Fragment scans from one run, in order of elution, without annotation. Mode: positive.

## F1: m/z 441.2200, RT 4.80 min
tall [>20%]: 107.0899, 114.0906, 122.0844, 126.0993, 169.1035, 184.0719, 211.1509, 224.0884, 241.1893, 247.1767, 256.2067, 282.1639, 284.1307, 292.1125, 307.0740, 320.1532, 358.2844, 359.6508, 360.2502, 383.2047, 396.2640, 423.2118

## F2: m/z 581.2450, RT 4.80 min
tall [>20%]: 123.0847, 163.0823, 200.1640, 214.0433, 214.0832, 214.1223, 242.0619, 266.1397, 282.2246, 293.9874, 325.0628, 339.0841, 373.1629, 376.1752, 442.1610, 470.3308, 471.2175, 506.7282, 523.2734, 537.1493, 541.1484, 567.8103

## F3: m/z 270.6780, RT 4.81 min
tall [>20%]: 100.1115, 112.1119, 114.0922 | medium [5-20%]: 77.0375, 81.0711, 98.0990, 111.0461, 114.1007, 123.0858, 126.1379, 135.0889, 143.0168, 145.0695, 155.0540, 182.1491, 182.1569, 182.1647, 198.1338, 214.1026, 225.1582, 244.0643, 254.0904

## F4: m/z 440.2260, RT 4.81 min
tall [>20%]: 247.1824, 281.1667 | medium [5-20%]: 101.0585, 108.0828, 114.0939, 145.1324, 159.1224, 162.0926, 247.1960, 248.1888, 258.2192, 291.1591, 293.1888, 327.1766, 388.0929, 440.2284 | short [<5%]: 166.1316, 226.1072, 270.1341, 279.1708, 361.1752, 396.2551

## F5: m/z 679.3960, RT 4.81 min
tall [>20%]: 89.0667, 131.0685, 133.0872, 177.1124 | medium [5-20%]: 89.0602, 99.0407, 113.0652, 133.0984, 134.0889, 159.1049, 221.1443, 228.1012, 231.1051, 257.0549, 339.1687, 365.1850, 417.1955, 450.6624, 559.1766, 635.2954, 662.3135, 663.2484

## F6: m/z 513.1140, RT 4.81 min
tall [>20%]: 127.0901, 143.1243, 157.1375, 160.0766, 170.0832, 183.1110, 185.1335, 210.1539, 227.1802, 231.1709, 235.1091, 247.0581, 284.2267, 289.0581, 289.0681, 289.0825, 290.0713, 311.1010, 380.7669, 432.0425, 437.1229, 455.7792

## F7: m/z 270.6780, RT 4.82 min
tall [>20%]: 93.0738, 100.1125, 100.1177, 114.0926, 126.0937, 131.0800, 138.1300, 148.1264, 189.1042, 213.2025 | medium [5-20%]: 83.0823, 112.1117, 113.1143, 132.0590, 143.0724, 143.0811, 161.0686, 182.1506, 190.1272, 225.1602, 227.1279, 242.1973

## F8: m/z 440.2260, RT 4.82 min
tall [>20%]: 247.1795, 281.1630 | medium [5-20%]: 112.1111, 112.1157, 114.0901, 123.0867, 162.0914, 184.1322, 247.1435, 248.1874, 275.1722, 275.1870, 281.1772, 282.1592, 282.1779, 327.1735, 338.6884, 341.1542, 352.2198, 356.1960, 367.7138, 423.2479

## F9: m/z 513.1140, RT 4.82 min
tall [>20%]: 210.1505, 246.0516, 247.0520, 247.0702, 289.0663, 469.2155, 496.2687 | medium [5-20%]: 94.0707, 150.0319, 160.0718, 206.0545, 210.1673, 212.1322, 232.1626, 246.0660, 249.1285, 249.1413, 275.0912, 314.1253, 329.0642, 411.2878, 434.2137

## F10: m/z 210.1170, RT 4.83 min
tall [>20%]: 100.0758, 100.0853, 111.0458, 128.1282, 182.1615 | medium [5-20%]: 57.0328, 82.0637, 91.0556, 95.0931, 111.0652, 124.9619, 127.0498, 128.0639, 134.1041, 141.0131, 142.0707, 148.0473, 154.0809, 167.0675, 167.0763, 181.0883, 205.0630

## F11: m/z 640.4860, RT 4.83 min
tall [>20%]: 116.1136, 300.1338, 484.3000, 598.9787, 599.9863, 612.3887 | medium [5-20%]: 160.0793, 228.1637, 236.1295, 262.1377, 268.0784, 273.1496, 570.1973, 595.6862, 598.9606, 600.9750, 605.2578, 609.2160, 622.4038, 622.4911, 623.1801, 623.4255

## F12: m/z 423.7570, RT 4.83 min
tall [>20%]: 97.0631, 114.0914, 126.1328, 130.0609, 132.0460, 160.0717, 160.0811, 168.0765, 197.1627, 209.1231, 242.0819, 263.1210, 272.2163, 279.2083, 295.7124, 326.1240, 344.7185, 365.1762, 367.2137, 379.1644, 384.2246, 406.2427

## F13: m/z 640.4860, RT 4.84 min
tall [>20%]: 160.0833, 598.9879, 599.9755, 600.9810 | medium [5-20%]: 116.0671, 128.0753, 236.1473, 303.1498, 381.2210, 421.2449, 423.0752, 471.1560, 474.1553, 532.1995, 535.7560, 542.1566, 559.7053, 578.3493, 596.2494, 599.2344, 610.8693, 623.3206

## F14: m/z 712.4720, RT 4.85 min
tall [>20%]: 228.1601, 341.2425, 454.3238, 567.4142, 581.3900, 694.4674, 694.4954, 695.4764 | medium [5-20%]: 160.0719, 252.1178, 347.1847, 391.2147, 453.3376, 471.3538, 471.3758, 479.7661, 487.2039, 496.1360, 566.4360, 567.4277, 581.4171, 654.2539

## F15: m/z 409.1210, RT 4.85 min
tall [>20%]: 114.0909, 114.1025, 121.0703, 153.0942, 166.1275, 168.0866, 182.0814, 184.0834, 197.1388, 224.1308, 243.0737, 290.1270, 293.2401, 303.9787, 353.1409, 363.1455, 376.1229, 391.2060, 391.2550, 392.1415, 392.2563, 393.0236

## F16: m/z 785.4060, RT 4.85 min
tall [>20%]: 785.4163 | medium [5-20%]: 636.2737, 752.7516 | short [<5%]: 160.0798, 169.0506, 271.0843, 407.0934, 438.1758, 440.4037, 444.1675, 444.2741, 453.3412, 455.0935, 462.1353, 513.1133, 601.3442, 660.2093, 729.4037, 768.4198, 769.2625, 771.3085, 777.8448

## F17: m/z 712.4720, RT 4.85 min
tall [>20%]: 160.0743, 228.1606, 266.1935, 340.2680, 341.2460, 387.1835, 395.1695, 450.3084, 453.3408, 454.3282, 455.3471, 567.4094, 581.3853, 592.3544, 627.2728, 694.4957, 704.7599 | medium [5-20%]: 341.2621, 471.3474, 584.4418, 628.7343, 695.1968

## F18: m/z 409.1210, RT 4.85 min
tall [>20%]: 123.0765, 127.0800, 137.1004, 141.0958, 149.1314, 161.0984, 189.1293, 217.1304, 243.1099, 251.0786, 305.1705, 309.1220, 321.1627, 321.2117, 328.1613, 333.1342, 339.1432, 349.1940, 351.1730, 363.0773, 391.2116, 391.2405

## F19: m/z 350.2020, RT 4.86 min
tall [>20%]: 114.0913, 117.0560, 145.0539, 160.0691, 160.0769, 262.0984, 288.0751, 293.1393 | medium [5-20%]: 123.0828, 128.0505, 145.0444, 175.0419, 196.1741, 207.1000, 209.0736, 210.1570, 224.1151, 262.0782, 269.0981, 284.0887, 333.1672, 333.1803

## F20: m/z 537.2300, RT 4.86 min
tall [>20%]: 115.1046, 130.0517, 231.1258, 328.1899, 416.2678 | medium [5-20%]: 128.0737, 130.0644, 160.0753, 207.0709, 323.0863, 328.1761, 371.1128, 381.2069, 403.1743, 416.2256, 426.1903, 464.1422, 464.8561, 477.3228, 479.2474, 493.2312, 520.1829

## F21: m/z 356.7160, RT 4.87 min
tall [>20%]: 114.0921, 196.1771, 254.2101 | medium [5-20%]: 100.1087, 101.0652, 109.0722, 112.1101, 126.0960, 127.0876, 148.1219, 196.1647, 207.0654, 210.1454, 213.1963, 214.1503, 227.1886, 229.0497, 238.1764, 243.8204, 309.2561, 329.1999, 340.2692

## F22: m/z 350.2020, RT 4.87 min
tall [>20%]: 83.0931, 114.0925, 117.0602, 144.0196, 145.0517, 160.0756, 207.1110, 209.1690, 222.1197, 245.1484, 249.1127, 251.0886, 262.1025, 288.0748, 293.1374, 333.1641 | medium [5-20%]: 109.0781, 213.1913, 215.0632, 262.0879, 290.0563, 315.2199

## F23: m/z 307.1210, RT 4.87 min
tall [>20%]: 91.0575, 103.0563, 107.0843, 112.0848, 113.0773, 120.0874, 121.0989, 135.1208, 157.1090, 159.1186, 159.1250, 160.0754, 162.0775, 192.1477, 204.1189, 216.0845, 221.0826, 231.1992, 247.0909, 267.1602, 289.1358, 307.1170

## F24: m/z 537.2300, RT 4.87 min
tall [>20%]: 114.0908, 115.1012, 142.0525, 226.0760, 228.1567, 231.1324, 231.1425, 267.1534, 279.7196, 309.2271, 328.1846, 328.2006, 343.0924, 345.1261, 371.2181, 399.7959, 465.8365, 465.8544, 466.2992, 479.2480, 519.2697, 522.4026

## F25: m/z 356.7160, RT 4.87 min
tall [>20%]: 114.0918 | medium [5-20%]: 100.0794, 112.1160, 121.0264, 125.0995, 144.0815, 145.0482, 148.1319, 155.1299, 160.0731, 197.1766, 205.1660, 207.0616, 210.1499, 219.0815, 228.1550, 254.2104, 254.2214, 255.2136, 263.0871, 312.2057, 323.2362

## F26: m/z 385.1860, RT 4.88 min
tall [>20%]: 211.0910, 303.1375 | medium [5-20%]: 113.0163, 194.1213, 212.0816, 223.1361, 235.1429, 243.1513, 264.1330, 289.1639, 304.1415 | short [<5%]: 97.0742, 114.0909, 123.1189, 149.0236, 153.0983, 169.1265, 212.0948, 239.0454, 293.1689, 325.3189, 376.1345

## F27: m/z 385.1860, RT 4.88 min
tall [>20%]: 211.0860, 211.0989, 212.0961, 223.1337, 243.1482, 303.1367, 367.1573, 368.2225 | medium [5-20%]: 70.0674, 96.0893, 113.0240, 159.1247, 178.0723, 211.9522, 226.1054, 229.1008, 240.0867, 297.2155, 304.0961, 304.1503, 336.1024, 354.2457

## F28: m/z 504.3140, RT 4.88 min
tall [>20%]: 89.0598, 133.0880, 143.1129 | medium [5-20%]: 99.0792, 100.0826, 153.0988, 160.0736, 175.1178, 177.1133, 231.1599, 275.0888, 311.0551, 327.1489, 393.1300, 401.0274, 456.4039, 460.1576, 467.8172, 486.2747, 487.1517, 487.2157, 504.3182

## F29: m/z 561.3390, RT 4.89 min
tall [>20%]: 103.0375, 114.0881, 123.0788, 123.0876, 130.0546, 140.9950, 172.0807, 184.0703, 249.1337, 251.0672, 257.2223, 295.1635, 314.1184, 316.1674, 358.2423, 433.2422, 434.1416, 482.2066, 495.0296, 519.3496, 525.2578, 538.3382

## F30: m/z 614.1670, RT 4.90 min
tall [>20%]: 207.0756, 218.0853, 260.0556, 334.1337, 334.1576, 368.1425, 370.1955, 391.0930, 404.0926, 404.1078, 407.0583, 416.1888, 441.1375, 454.2317, 471.3391, 477.2801, 480.1555, 495.1370, 500.2059, 528.2670, 596.3854, 597.4416

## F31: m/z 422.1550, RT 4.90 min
tall [>20%]: 149.0236, 207.0654 | medium [5-20%]: 208.0673 | short [<5%]: 150.0296, 157.0572, 239.1258, 300.1368, 362.9402, 363.1587, 363.1863, 381.1876, 392.1770

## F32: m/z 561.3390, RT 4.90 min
tall [>20%]: 121.0673, 128.0691, 130.0594, 226.1913, 235.0665, 270.0754, 275.1304, 284.0691, 299.1962, 342.1573, 374.2803, 400.1832, 410.6909, 453.1213, 459.1858, 462.3427, 465.1832, 477.1499, 478.1815, 481.2222, 482.2037, 539.1601

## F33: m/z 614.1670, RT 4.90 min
tall [>20%]: 130.0630, 223.1163, 247.0626, 257.1840, 274.0973, 303.1096, 325.1285, 358.0875, 358.1093, 374.7339, 391.0912, 391.1084, 395.0873, 404.0899, 413.7844, 495.1457, 502.1826, 569.2728, 584.2001, 597.2868, 597.3237, 614.1631

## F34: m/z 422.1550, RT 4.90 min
tall [>20%]: 149.0233, 207.0652 | medium [5-20%]: 208.0692 | short [<5%]: 150.0336, 199.0966

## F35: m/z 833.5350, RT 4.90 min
tall [>20%]: 833.5357 | short [<5%]: 253.1445, 326.1205, 364.1227, 401.1258, 402.0956, 422.1823, 422.2017, 441.1718, 496.0643, 507.0986, 564.1680, 599.0011, 637.1494, 702.2202, 757.7353, 759.2325, 773.3362, 785.6153, 794.3512, 803.2267, 824.3867

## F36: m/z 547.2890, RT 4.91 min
tall [>20%]: 89.0643, 99.0799, 128.0764, 133.0857, 142.0518, 143.1082, 149.0589, 177.1173, 196.1217, 222.0841, 230.1471, 244.1572, 291.1472, 303.1834, 332.2751, 356.1772, 369.2687, 385.0583, 418.1908, 419.1935, 465.2285, 545.1897

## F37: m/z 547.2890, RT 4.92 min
tall [>20%]: 547.2925 | medium [5-20%]: 89.0585, 129.0719, 133.0827, 133.0928, 143.1071, 153.0649, 181.0596, 207.1543, 223.0665, 271.1328, 286.1305, 325.1558, 434.3099, 450.7488, 462.4722, 494.1978, 524.7520 | short [<5%]: 71.0548, 99.0875, 192.1117, 528.4819

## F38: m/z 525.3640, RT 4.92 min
tall [>20%]: 114.0938, 126.0956, 228.1560, 241.1613, 268.2178, 276.7274, 280.1256, 297.1321, 324.7542, 325.2532, 381.2976, 381.3124, 381.7971, 389.8097, 396.8101, 429.2189, 444.8206, 445.3430, 453.3460, 453.8389, 485.1545, 507.3362

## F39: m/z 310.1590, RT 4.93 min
tall [>20%]: 211.0927, 228.1032, 228.1185 | medium [5-20%]: 113.0129, 113.0201, 134.0975, 212.0890, 213.0924, 228.1327, 229.1100, 253.1404, 253.1545 | short [<5%]: 123.0856, 130.0589, 133.1084, 138.0960, 163.0927, 176.0616, 193.0850, 222.1624, 293.1758, 310.1620

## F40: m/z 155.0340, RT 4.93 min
tall [>20%]: 79.0566, 127.0308, 127.0387 | medium [5-20%]: 72.9395, 77.0397, 100.0222, 113.0171, 113.0389, 113.0460, 115.0522, 128.0516, 128.0633, 129.0574, 153.0731 | short [<5%]: 68.0489, 75.0273, 77.0457, 103.0403, 115.0612, 126.0346, 129.0853, 141.0797

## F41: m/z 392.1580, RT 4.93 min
tall [>20%]: 114.0888, 131.0847, 144.1116, 149.1000, 157.0700, 158.0987, 166.0922, 172.1499, 175.1317, 191.0737, 198.0895, 201.1381, 202.1673, 215.1312, 266.9915, 276.1315, 310.1160, 318.0726, 318.9709, 322.2622, 351.1709, 392.1580

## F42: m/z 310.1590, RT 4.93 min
tall [>20%]: 211.0928, 228.1037, 253.1412 | medium [5-20%]: 113.0171, 141.0805, 198.0945, 210.0779, 212.0913, 228.1299, 229.1124, 281.1296, 293.1759 | short [<5%]: 123.0844, 134.0989, 165.0481, 168.0889, 179.0667, 183.0882, 197.0850, 209.0742, 229.0974, 293.1420

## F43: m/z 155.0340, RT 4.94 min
tall [>20%]: 113.0401, 127.0338 | medium [5-20%]: 65.0439, 67.0528, 72.9385, 77.0265, 77.0372, 79.0546, 100.0219, 100.0310, 101.0368, 109.0890, 113.0459, 128.0319, 128.0520, 128.0594, 129.0648, 129.0819, 141.0700 | short [<5%]: 125.0822, 127.0592, 128.0703

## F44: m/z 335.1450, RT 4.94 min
tall [>20%]: 127.0279, 127.0350, 146.0603, 149.0251, 253.1005, 290.1411 | medium [5-20%]: 95.0871, 109.0328, 119.0455, 128.0508, 130.0597, 134.0608, 135.0855, 146.0703, 179.0787, 223.1280, 224.1507, 236.0893, 236.1633, 237.1572, 254.1048, 277.1412

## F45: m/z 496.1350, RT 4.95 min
tall [>20%]: 128.0475, 147.0630, 175.0611, 211.1543, 227.1762, 242.1373, 242.1812, 265.1210, 268.2162, 268.2245, 290.0895, 303.1158, 308.0759, 349.1788, 373.1189, 391.2123, 398.7075, 452.3751, 478.2406, 478.2787, 478.3017, 489.2023

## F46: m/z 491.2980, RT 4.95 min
tall [>20%]: 114.0927, 131.1284, 149.0270, 155.0643, 185.1689, 210.1063, 210.1617, 217.1014, 223.0766, 228.1384, 236.1272, 239.1661, 256.1175, 260.1335, 280.1814, 293.2286, 327.0831, 380.9633, 410.2808, 418.1564, 419.3241, 448.2373

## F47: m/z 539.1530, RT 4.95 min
tall [>20%]: 114.0918, 115.0986, 221.0858, 226.1454, 227.1525, 228.1633, 242.1130, 282.2033, 294.1751, 296.1892, 308.0676, 327.1644, 345.1873, 365.1128, 365.4098, 435.1203, 436.1200, 482.1364, 512.3072, 521.2053, 522.2528, 522.3221

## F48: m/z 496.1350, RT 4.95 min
tall [>20%]: 84.0834, 100.1130, 127.0375, 146.0620, 169.1263, 174.0693, 213.0751, 257.0666, 259.1088, 260.2147, 268.7146, 296.1651, 296.1960, 310.9858, 349.1807, 376.1657, 379.1994, 408.1544, 417.2110, 422.1563, 456.0743, 478.3110

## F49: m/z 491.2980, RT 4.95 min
tall [>20%]: 81.0693, 109.0275, 110.0630, 114.0592, 114.0864, 114.0932, 121.0846, 135.0919, 210.1553, 217.1271, 245.0525, 245.1989, 265.0356, 275.9923, 289.7040, 330.1108, 342.1531, 345.2003, 363.2736, 375.1846, 377.1861, 473.2140

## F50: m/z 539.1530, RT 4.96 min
tall [>20%]: 130.0499, 134.0585, 181.0203, 223.0590, 228.1578, 230.2290, 246.1206, 249.0955, 296.1903, 317.1064, 325.1169, 340.1699, 345.1846, 353.1141, 405.9119, 409.2764, 434.1129, 435.1241, 448.0861, 483.8419, 521.2461, 522.2510

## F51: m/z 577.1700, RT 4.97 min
tall [>20%]: 353.1230, 487.2542, 555.3638 | medium [5-20%]: 176.1166, 211.0608, 247.0706, 261.1137, 299.1741, 336.1299, 354.1247, 364.2589, 365.1901, 383.2785, 427.2422, 455.8204, 482.2190, 519.3137, 533.2023, 542.1593, 547.1776, 554.8756, 560.2242

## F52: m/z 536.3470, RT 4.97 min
tall [>20%]: 123.0851, 149.0220, 207.0707, 208.0723, 210.1489, 244.2043, 265.1137, 288.1431, 293.1796, 342.2465, 342.7325, 342.7494, 346.1650, 375.0886, 384.7192, 391.1471, 392.6543, 464.3141, 464.8261, 466.7923, 473.3625, 520.2697

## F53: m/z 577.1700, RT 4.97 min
tall [>20%]: 191.0807, 214.0251, 309.1297, 353.1244, 354.1247, 484.9991, 524.0717, 559.9046 | medium [5-20%]: 108.0898, 145.0435, 207.0714, 247.0610, 353.1443, 387.1436, 397.1227, 401.1697, 430.1180, 503.1731, 505.8300, 541.3244, 559.1673, 559.2079

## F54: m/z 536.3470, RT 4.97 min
tall [>20%]: 112.0950, 114.0884, 141.0540, 160.0734, 210.1498, 223.1776, 227.1756, 257.0951, 297.1325, 342.7379, 350.7378, 378.1551, 415.2770, 416.1557, 455.1557, 455.8174, 464.8340, 465.3272, 472.3859, 473.2352, 492.2457, 536.3474

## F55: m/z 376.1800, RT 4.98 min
tall [>20%]: 123.0801, 132.0793 | medium [5-20%]: 114.0900, 121.0770, 124.0911, 133.0855, 178.0816, 181.1240, 192.0885, 199.0790, 295.1647, 304.7639, 358.2343, 359.1323 | short [<5%]: 79.0574, 100.1204, 112.1104, 174.0474, 213.2023, 235.0585, 282.2484, 294.1285

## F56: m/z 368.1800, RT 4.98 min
tall [>20%]: 91.0501, 105.0738, 112.1122, 117.0638, 151.0533, 160.0763, 175.0401, 205.0659, 207.0701, 207.1316, 248.0856, 264.1465, 279.1759, 286.1044, 287.1613, 305.0960, 309.1973, 325.1928, 327.1385, 350.2706, 351.1795, 351.2041

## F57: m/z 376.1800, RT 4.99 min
tall [>20%]: 123.0821, 132.0817, 178.0954 | medium [5-20%]: 55.0586, 95.0545, 100.1095, 109.0190, 114.0929, 132.0713, 150.0960, 161.1358, 178.0849, 213.0246, 229.0661, 256.7273, 265.1570, 277.1646, 302.1468, 304.7549, 316.1453, 335.1459, 359.2326

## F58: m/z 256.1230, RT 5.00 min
tall [>20%]: 111.0453, 111.0809, 211.0516 | medium [5-20%]: 55.0216, 91.0556, 111.0872, 112.0432, 113.0676, 133.0526, 148.0758, 148.0826, 155.0551, 174.0959, 175.0809, 175.0923, 183.0512, 190.0459 | short [<5%]: 113.0595, 119.0853, 154.0830, 155.0714, 172.1118

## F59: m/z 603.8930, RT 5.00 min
tall [>20%]: 114.0970, 130.0485, 146.0596, 175.1287, 210.1435, 256.1183, 275.1330, 345.1625, 381.3109, 395.1897, 404.1794, 443.3292, 556.3586, 558.2599, 562.3813, 570.2106, 575.7145, 580.2067, 586.3448, 588.2656, 593.6362, 594.3913

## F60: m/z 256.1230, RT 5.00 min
tall [>20%]: 111.0454, 211.0485 | medium [5-20%]: 111.0794, 111.0874, 112.0467, 122.0971, 124.0947, 131.0667, 131.0909, 134.1046, 148.0787, 155.0641, 175.0782, 175.1132, 183.0428, 183.0562, 227.0813, 227.1039, 231.1012 | short [<5%]: 91.0578, 157.0933, 183.0639

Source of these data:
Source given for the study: cover crops
Study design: Root exudates of about 19 cover crop species were profiled by untapped LC-MS/MS in data-dependent acquisition mode. Each species has about three replicates, alongside pooled QC and blank samples. The design supports comparing exudate profiles between species.
Preparation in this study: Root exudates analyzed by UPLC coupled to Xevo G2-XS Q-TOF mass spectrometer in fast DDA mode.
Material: root exudate
Data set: CoverCrop RootExudates LCMS/MS DDA
